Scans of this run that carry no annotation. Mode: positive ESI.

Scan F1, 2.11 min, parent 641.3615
111.091 45
153.136 4
531.264 5
581.099 2
581.355 5
581.421 3
641.357 100

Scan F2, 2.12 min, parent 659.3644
87.055 10
129.101 46
459.282 2
460.289 2
553.248 5
599.305 5
599.372 3
657.276 2
659.370 100

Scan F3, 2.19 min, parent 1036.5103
397.200 5
531.274 100
548.300 55
1036.516 72

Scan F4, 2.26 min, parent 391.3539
59.062 15
149.022 100
167.032 13
279.159 8
391.355 49

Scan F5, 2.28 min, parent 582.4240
184.072 12
506.362 7
524.372 100
582.428 15

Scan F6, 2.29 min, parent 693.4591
377.188 1
377.206 1
524.366 2
546.345 1
547.349 1
573.417 11
608.411 1
633.190 1
633.355 2
633.437 15
693.460 100

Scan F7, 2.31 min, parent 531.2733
119.086 33
133.066 7
235.149 3
243.103 2
263.127 5
279.121 2
307.116 4
397.202 7
411.182 6
471.306 1
472.311 13
531.276 100

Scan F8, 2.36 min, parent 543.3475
104.107 6
162.947 2
341.305 3
447.225 1
447.295 1
459.220 3
503.239 1
504.805 1
506.291 2
506.360 10
513.810 5
514.310 1
541.609 1
543.344 100

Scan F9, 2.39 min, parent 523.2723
59.062 11
104.107 3
184.072 15
185.077 3
235.148 3
341.304 2
403.214 10
463.231 5
469.396 2
487.412 6
505.333 2
505.422 20
506.360 20
523.274 100

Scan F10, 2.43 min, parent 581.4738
59.064 8
184.072 3
301.136 5
301.153 3
302.150 6
303.144 5
370.356 10
521.275 6
523.359 3
524.372 23
524.401 3
546.363 3
563.477 4
581.475 100

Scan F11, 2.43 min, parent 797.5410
104.106 8
184.076 9
487.281 18
488.304 6
507.380 4
524.376 63
525.377 28
526.391 4
546.354 84
547.350 29
547.386 4
548.340 7
797.537 100

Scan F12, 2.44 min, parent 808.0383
487.283 24
546.354 100
547.357 10
808.031 27

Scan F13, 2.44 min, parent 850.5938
465.234 13
487.281 10
546.349 55
568.344 5
850.591 100

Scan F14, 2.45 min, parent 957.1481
104.108 7
487.270 4
487.291 7
546.355 49
547.354 8
616.187 5
617.177 11
675.246 4
815.985 4
816.016 16
816.518 5
816.541 2
897.697 2
957.145 100

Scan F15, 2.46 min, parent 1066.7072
487.272 2
524.377 4
538.380 2
546.356 32
547.348 2
547.366 2
548.370 2
783.992 2
805.016 1
1006.669 4
1006.715 2
1043.649 2
1066.714 100

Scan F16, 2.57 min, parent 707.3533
71.061 13
239.127 1
377.138 1
587.488 1
637.307 5
647.280 2
647.327 1
649.316 1
649.442 1
656.784 3
659.271 1
663.416 1
671.378 1
707.358 100

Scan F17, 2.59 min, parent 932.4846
581.240 13
637.306 100
654.332 50
932.489 12

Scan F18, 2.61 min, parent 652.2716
184.070 13
617.469 5
635.286 100
635.364 8

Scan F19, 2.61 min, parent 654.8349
337.025 6
393.087 5
525.181 16
526.184 6
581.243 56
582.247 24
637.305 100
638.310 76

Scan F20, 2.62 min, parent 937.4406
301.141 36
659.287 92
937.440 100

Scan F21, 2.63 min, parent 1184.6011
397.201 5
531.274 100
548.299 15
637.306 8
1184.601 63

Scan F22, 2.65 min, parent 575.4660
149.022 4
205.086 3
265.217 2
280.160 6
303.237 3
389.341 5
403.364 8
461.354 9
475.377 3
515.344 5
521.436 4
539.435 5
557.457 41
575.467 100

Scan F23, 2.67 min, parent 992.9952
581.233 8
581.256 6
637.305 100
637.348 7
638.305 13
654.327 37
655.332 5
659.295 16
675.268 4
695.366 93
696.362 27
992.991 19

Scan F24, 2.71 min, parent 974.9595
581.262 16
637.305 100
638.303 10
638.334 11
639.308 10
640.319 12
654.327 26
654.359 10
659.290 92
660.287 34
914.587 6
915.230 10
915.311 6
974.958 96

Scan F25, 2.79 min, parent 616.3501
86.071 20
281.246 47
282.249 71
283.261 20
300.260 27
317.269 34
318.269 49
319.276 24
557.168 100
581.489 29
581.508 15
599.502 27
599.523 29
616.352 37

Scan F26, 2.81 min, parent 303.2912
88.110 75
107.075 100
135.117 13
242.963 53

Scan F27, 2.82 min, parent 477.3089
59.062 15
59.069 3
163.122 3
199.109 5
301.143 12
417.374 3
419.343 7
441.394 14
442.339 5
459.380 14
459.404 7
460.277 5
460.355 14
477.307 100

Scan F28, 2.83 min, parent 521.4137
223.163 9
251.203 6
252.203 12
279.240 6
371.273 7
391.357 14
467.387 11
468.389 18
468.407 6
485.402 21
486.385 9
486.409 39
503.406 56
504.416 100

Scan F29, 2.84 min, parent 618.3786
88.077 2
88.112 25
119.084 2
337.233 4
338.242 3
339.264 1
340.255 3
397.206 1
531.274 5
558.351 1
559.174 2
560.365 1
618.374 100

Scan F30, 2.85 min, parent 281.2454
149.023 51
150.026 79
151.028 100
206.090 6
207.092 15
281.249 8

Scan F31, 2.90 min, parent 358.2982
177.129 6
228.086 6
229.033 9
256.965 42
274.991 7
284.267 4
298.281 9
309.282 4
341.094 100
358.295 65

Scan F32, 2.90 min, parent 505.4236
59.062 4
67.056 3
119.090 4
145.104 6
237.176 7
417.321 10
469.395 32
469.417 8
487.376 8
487.422 23
488.268 13
488.392 8
505.419 100

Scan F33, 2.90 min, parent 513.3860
59.065 3
89.063 4
133.086 4
177.116 2
221.134 4
240.235 7
327.195 6
328.199 3
340.098 3
496.355 9
496.396 8
504.871 30
505.391 7
513.389 100

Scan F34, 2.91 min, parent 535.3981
119.089 6
237.180 5
256.298 3
257.301 7
319.204 11
369.357 4
475.295 3
475.329 8
517.432 5
517.486 3
518.278 5
518.424 10
526.886 8
535.394 100

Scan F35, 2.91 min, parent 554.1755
207.032 10
223.064 23
267.000 17
281.051 21
297.083 6
355.071 62
371.101 100
519.139 7
537.151 13
554.175 32

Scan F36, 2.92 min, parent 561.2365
59.065 1
279.233 1
321.281 1
449.351 1
501.309 1
502.300 1
502.328 1
525.447 2
526.904 1
543.475 4
543.492 3
559.712 1
561.237 100

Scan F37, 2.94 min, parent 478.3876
88.112 62
165.097 4
277.220 3
371.131 4
460.396 6
461.370 10
478.394 100

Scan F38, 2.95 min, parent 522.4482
132.138 4
149.127 4
184.071 17
223.170 8
403.357 6
451.388 6
469.407 46
487.417 29
505.422 100

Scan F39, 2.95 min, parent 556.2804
223.063 18
225.061 14
266.999 12
268.997 14
281.050 12
283.050 17
355.071 26
356.071 19
357.068 70
371.102 34
372.103 24
373.100 100
539.152 15
539.258 26

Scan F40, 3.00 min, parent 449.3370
59.062 41
389.244 8
393.080 2
403.393 3
431.332 3
431.354 7
449.343 100

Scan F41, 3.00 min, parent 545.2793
183.041 11
229.001 25
379.107 8
435.168 100
545.280 46

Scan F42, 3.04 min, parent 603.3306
59.062 3
69.045 1
71.059 1
229.009 2
323.272 11
435.165 15
543.369 6
543.390 1
545.292 3
585.488 4
603.332 100

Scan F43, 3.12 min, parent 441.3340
59.063 4
81.071 1
309.206 1
323.206 3
323.229 15
381.193 4
381.260 3
381.284 3
383.327 3
406.374 21
423.307 1
424.355 2
424.385 5
441.332 100

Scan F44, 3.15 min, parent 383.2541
301.142 10
323.226 100
341.241 5
383.253 94

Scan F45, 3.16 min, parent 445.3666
59.063 3
307.252 7
309.211 4
310.226 3
311.217 9
323.224 7
324.232 11
325.237 18
351.307 8
385.240 5
385.266 8
427.347 5
428.359 3
445.365 100

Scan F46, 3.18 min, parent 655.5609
59.062 7
526.194 4
581.252 4
582.242 17
582.272 7
638.311 70
655.565 100

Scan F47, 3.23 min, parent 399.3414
156.977 19
175.014 22
199.068 68
245.224 17
263.253 12
281.253 63
296.299 13
299.164 26
341.200 51
358.231 42
364.322 35
381.258 14
381.304 87
381.339 100

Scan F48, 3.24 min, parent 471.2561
272.269 2
301.139 2
323.228 2
328.283 4
328.299 5
390.381 2
413.263 15
418.385 3
435.317 2
436.391 11
453.386 2
454.311 4
454.390 6
471.257 100

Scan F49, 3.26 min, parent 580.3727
219.173 12
301.141 95
302.145 100
524.368 6
526.463 5
527.480 8
544.477 5
545.479 7
545.503 13
562.490 16
563.501 5
580.379 7

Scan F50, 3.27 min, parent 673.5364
329.243 74
367.281 19
548.036 3
613.421 10
613.485 7
613.507 18
673.530 100

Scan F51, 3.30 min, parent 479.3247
59.062 20
88.112 46
89.115 11
413.254 2
461.401 3
479.326 100

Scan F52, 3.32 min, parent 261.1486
98.976 100
139.999 36
141.007 6
142.037 12
158.993 36
159.028 17
160.003 13
160.030 4
169.083 18

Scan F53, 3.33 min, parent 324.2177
149.026 18
205.084 54
279.164 100

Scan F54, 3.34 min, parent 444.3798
59.064 45
185.113 23
185.120 47
310.205 32
315.252 34
323.225 32
324.240 61
381.382 41
409.379 28
427.351 21
427.371 77
427.387 21
427.401 41
444.381 100

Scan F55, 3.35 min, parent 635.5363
59.063 15
101.109 2
269.123 2
337.200 2
355.217 8
558.145 2
573.192 3
618.301 4
618.446 4
635.532 100

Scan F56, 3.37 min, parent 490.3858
100.112 29
115.076 2
185.067 2
217.110 3
313.279 19
318.111 2
414.330 7
432.365 31
455.335 54
455.369 5
490.389 100

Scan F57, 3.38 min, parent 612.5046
177.111 3
279.234 14
297.234 4
297.257 5
315.246 2
405.386 3
419.396 4
457.019 4
552.198 3
559.467 7
577.482 14
595.399 6
595.480 41
612.510 100

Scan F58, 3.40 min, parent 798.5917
149.023 16
167.033 5
261.149 4
279.157 8
391.284 100

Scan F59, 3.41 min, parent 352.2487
74.097 100
279.110 10
335.304 11
352.251 72

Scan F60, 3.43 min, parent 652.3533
88.112 13
262.108 2
592.192 1
592.271 1
592.399 2
599.491 1
634.376 1
635.370 1
635.393 2
652.352 100

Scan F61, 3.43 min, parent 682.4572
59.061 24
119.087 34
133.065 22
133.086 13
237.158 16
307.119 24
411.171 50
531.264 65
531.288 30
622.447 13
647.517 9
665.345 100
665.374 26
673.982 45

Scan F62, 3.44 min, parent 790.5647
184.071 11
772.550 20
790.557 100

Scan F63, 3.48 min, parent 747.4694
163.110 6
177.092 8
184.075 5
276.103 10
438.217 6
456.195 5
456.215 8
506.197 43
562.256 37
618.319 100
674.376 32
674.404 4
730.443 24
747.475 97

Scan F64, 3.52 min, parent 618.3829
88.113 11
119.090 1
177.115 1
339.339 1
340.330 1
441.335 1
506.207 1
531.276 1
557.937 1
558.403 1
600.405 1
601.444 1
601.511 1
618.379 100

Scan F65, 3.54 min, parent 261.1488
98.976 100
99.980 28
140.001 30
141.003 24
141.040 11
158.997 26
159.034 17
159.996 15
160.035 12
200.023 14
200.060 8
201.059 13
219.081 11
261.152 16

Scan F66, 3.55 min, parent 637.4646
59.062 3
133.084 3
177.111 2
525.188 4
577.213 2
577.243 2
577.355 2
581.245 15
601.402 2
601.435 2
628.956 10
629.446 3
635.394 2
637.468 100

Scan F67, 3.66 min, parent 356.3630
59.063 100
88.111 6
201.964 6
249.186 7
253.142 19
279.257 4
298.310 31
315.151 6
321.273 5
321.312 11
338.342 11
339.219 10
339.285 7
339.330 86

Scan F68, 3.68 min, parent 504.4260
59.063 6
133.063 26
149.023 22
164.083 11
165.089 15
261.970 11
327.282 19
337.204 17
391.280 28
391.303 14
428.366 100
446.379 96
469.351 47
487.276 18

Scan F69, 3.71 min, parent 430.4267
191.180 5
359.370 14
377.376 34
395.391 100
413.364 6
413.380 5
430.430 13

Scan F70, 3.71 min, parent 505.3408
59.062 13
89.059 9
133.086 18
150.024 5
177.111 9
221.138 7
265.162 5
362.225 12
447.378 9
487.409 7
488.357 7
496.879 71
503.316 7
505.344 100

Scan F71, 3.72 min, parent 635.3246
59.062 1
163.111 3
219.174 4
223.055 2
241.193 1
271.207 2
279.114 2
335.182 2
361.096 2
417.159 1
467.141 8
523.203 15
579.263 19
635.329 100

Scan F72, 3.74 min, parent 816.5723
184.073 11
665.268 4
780.548 1
780.581 1
798.566 17
799.328 1
799.354 1
816.574 100

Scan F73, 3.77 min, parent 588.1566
135.062 27
310.310 7
326.966 46
388.983 11
403.033 17
415.039 33
465.059 9
477.054 100
481.078 16
493.085 27
529.326 6
571.128 8
571.440 6
588.159 73

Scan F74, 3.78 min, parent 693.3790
59.063 6
301.141 31
302.144 25
303.148 17
413.265 43
414.269 100
415.274 95

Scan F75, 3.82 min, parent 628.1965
207.030 7
223.063 26
266.999 20
281.050 20
297.082 8
341.017 19
355.070 89
371.101 100
429.089 17
445.120 31
593.157 8
611.172 7
628.196 69

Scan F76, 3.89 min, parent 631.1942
223.064 10
355.069 11
356.071 24
357.068 31
358.067 33
371.102 13
372.102 31
373.100 36
374.099 43
432.086 8
447.120 8
448.121 16
596.159 10
631.195 100

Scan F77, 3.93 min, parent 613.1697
279.231 57
301.150 50
335.122 100
335.146 28
357.079 21
371.099 21
373.103 22
429.091 22
541.179 20
550.505 25
577.421 31
578.486 79
596.502 82
613.173 46

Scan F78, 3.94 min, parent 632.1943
223.063 10
225.059 10
356.071 12
357.071 41
358.074 18
359.070 22
371.097 12
372.099 13
373.100 50
374.101 27
375.097 35
447.124 11
449.122 24
632.192 100

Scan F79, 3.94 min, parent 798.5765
149.022 14
167.034 4
184.072 18
279.159 7
391.283 81
780.555 100
798.565 88

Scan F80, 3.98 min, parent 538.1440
207.032 33
223.064 77
281.051 100
297.082 22
299.060 17
386.299 6
404.302 5
415.037 5
503.105 7
521.123 41
521.434 4
538.148 47

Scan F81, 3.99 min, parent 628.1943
207.033 7
223.063 22
267.001 15
281.052 20
297.082 7
341.017 15
355.071 79
371.100 100
429.088 16
445.125 22
593.154 6
611.166 7
611.294 9
628.197 90

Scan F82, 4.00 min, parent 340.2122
59.062 1
102.091 4
123.118 2
128.051 17
160.022 1
162.040 4
257.972 1
323.181 6
323.286 1
340.213 100

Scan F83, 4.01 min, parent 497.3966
59.062 30
59.078 8
184.064 3
184.074 16
185.067 11
275.234 3
377.138 8
414.286 2
415.277 24
437.299 4
462.399 12
479.331 4
480.431 4
497.400 100

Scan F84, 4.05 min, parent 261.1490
98.976 100
99.977 38
140.001 25
141.004 21
158.995 42
159.039 13
159.997 15
160.041 12
200.065 11
201.060 22
220.043 7
220.092 16
226.211 9
244.128 9

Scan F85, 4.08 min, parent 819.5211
184.075 5
429.240 100
801.601 4
819.516 35

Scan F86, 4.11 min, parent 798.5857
149.022 17
167.032 5
184.072 10
279.157 8
391.284 100
780.553 46

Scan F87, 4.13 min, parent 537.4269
59.063 11
281.054 1
477.315 1
477.334 4
496.324 1
519.498 1
537.430 100

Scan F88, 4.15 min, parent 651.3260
59.062 10
261.115 25
478.036 9
478.052 8
548.245 8
578.251 12
591.270 12
591.358 9
591.407 18
591.428 29
615.392 12
615.420 13
615.440 13
634.320 100

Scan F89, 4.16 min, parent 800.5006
149.024 5
184.073 19
391.286 13
392.289 19
393.292 12
782.569 100
800.491 20

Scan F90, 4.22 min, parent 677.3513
59.063 7
558.178 1
579.535 1
616.175 2
617.183 14
617.421 3
617.442 2
677.348 100

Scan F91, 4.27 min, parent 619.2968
117.010 2
339.245 1
339.260 1
361.160 1
417.215 1
473.280 1
507.158 1
533.214 1
533.238 1
563.225 1
563.236 1
563.252 1
589.286 12
619.292 100

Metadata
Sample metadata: run type: pooled QC; method: reversed-phase LC-MS QTOF positive mode
Dataset: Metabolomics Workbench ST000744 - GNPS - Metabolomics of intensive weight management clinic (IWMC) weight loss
